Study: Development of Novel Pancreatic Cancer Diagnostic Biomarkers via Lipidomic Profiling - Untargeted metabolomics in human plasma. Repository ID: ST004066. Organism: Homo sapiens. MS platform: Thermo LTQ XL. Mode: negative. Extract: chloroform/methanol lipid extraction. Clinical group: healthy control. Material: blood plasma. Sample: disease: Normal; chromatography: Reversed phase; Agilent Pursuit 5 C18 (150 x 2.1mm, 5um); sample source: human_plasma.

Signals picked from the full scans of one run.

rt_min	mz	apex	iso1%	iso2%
0.34	384.9	5.0e4	-	-
0.55	91.0	4.7e5	-	-
1.02	89.0	4.4e4	-	-
1.03	173.1	5.2e4	-	-
1.12	160.8	7.4e5	-	-
1.12	162.8	6.9e5	-	-
1.12	197.8	4.3e5	-	-
1.12	154.9	2.4e5	-	-
1.12	156.9	1.6e5	-	-
1.16	150.9	1.4e6	-	-
1.16	152.9	1.4e6	-	-
1.16	268.8	1.0e6	-	-
1.16	210.8	8.1e5	-	-
1.16	266.8	6.7e5	-	-
1.16	208.8	6.2e5	-	-
1.16	270.8	6.1e5	-	-
1.16	154.9	4.6e5	-	-
1.16	212.8	4.0e5	-	-
1.18	215.0	4.3e6	7	-
1.18	94.9	1.4e6	-	-
1.18	217.0	1.4e6	-	-
1.18	92.9	1.3e6	-	-
1.19	173.0	2.8e5	-	-
1.21	91.0	4.7e5	-	-
1.21	218.9	3.5e5	-	-
1.21	220.9	3.3e5	-	-
1.25	179.1	1.6e6	-	-
1.26	103.0	2.0e6	-	-
1.26	225.1	1.4e6	-	-
1.26	105.0	7.5e5	-	-
1.27	170.9	5.0e5	-	-
1.27	228.9	4.2e5	-	-
1.27	230.9	2.8e5	-	-
1.28	238.9	4.7e5	-	-
1.29	209.1	3.9e5	-	-
1.30	129.0	2.7e5	-	-
1.31	89.0	3.8e5	-	-
1.33	113.0	2.6e6	-	-
1.33	181.0	5.1e5	-	-
1.33	157.0	4.3e5	-	-
1.33	249.0	3.9e5	-	-
1.37	269.1	5.6e5	-	-
1.39	147.0	3.9e5	-	-
1.42	167.0	4.5e5	-	-
1.42	152.9	4.0e5	-	-
1.42	150.9	4.0e5	-	-
1.42	210.8	2.7e5	-	-
1.42	266.8	1.7e5	-	-
1.42	270.8	1.6e5	-	-
1.47	367.2	1.4e6	19	-
1.48	129.1	6.0e5	-	-
1.53	162.8	1.1e6	-	-
1.53	197.8	6.4e5	-	-
1.54	160.8	1.1e6	-	-
1.56	195.8	4.8e5	-	-
1.56	369.2	4.6e5	-	-
1.56	164.8	3.5e5	-	-
1.59	199.8	3.1e5	-	-
1.84	410.2	3.3e6	22	-
1.84	412.2	1.0e6	22	-
1.84	344.0	2.8e5	-	-
1.89	374.2	5.2e5	-	-
1.90	420.2	4.0e6	24	-
1.95	239.1	2.9e5	-	-
2.05	150.9	1.9e5	-	-
2.09	269.8	1.2e5	-	-
2.19	329.2	3.8e5	-	-
2.19	294.2	2.1e5	-	-
2.19	331.1	1.2e5	-	-
2.20	351.1	1.4e5	-	-
2.22	293.2	1.2e6	-	-
2.22	191.1	4.2e5	-	-
2.31	219.8	1.8e5	-	-
2.31	154.9	8.4e4	-	-
2.33	257.8	2.0e5	-	-
2.33	255.8	2.0e5	-	-
2.33	164.9	1.7e5	-	-
2.33	221.8	1.3e5	-	-
2.60	175.0	2.7e5	-	-
2.60	213.0	1.8e5	-	-
2.60	267.1	1.7e5	-	-
2.60	160.9	1.0e5	-	-
2.60	367.2	9.6e4	-	-
2.60	228.9	9.0e4	-	-
2.60	232.9	7.9e4	-	-
2.60	154.9	7.8e4	-	-
2.69	173.0	4.4e4	-	-
2.72	89.0	5.3e4	-	-
2.78	265.1	2.3e5	-	-
2.86	297.2	6.4e4	-	-
2.86	141.0	5.0e4	-	-
2.87	233.2	2.5e5	-	-
2.87	155.0	5.0e4	-	-
2.92	170.9	1.8e5	-	-
2.92	238.9	1.6e5	-	-
2.92	242.9	1.2e5	-	-
2.92	169.0	9.4e4	-	-
2.92	159.0	7.2e4	-	-
2.92	306.9	6.3e4	-	-
2.93	113.0	1.2e6	-	-
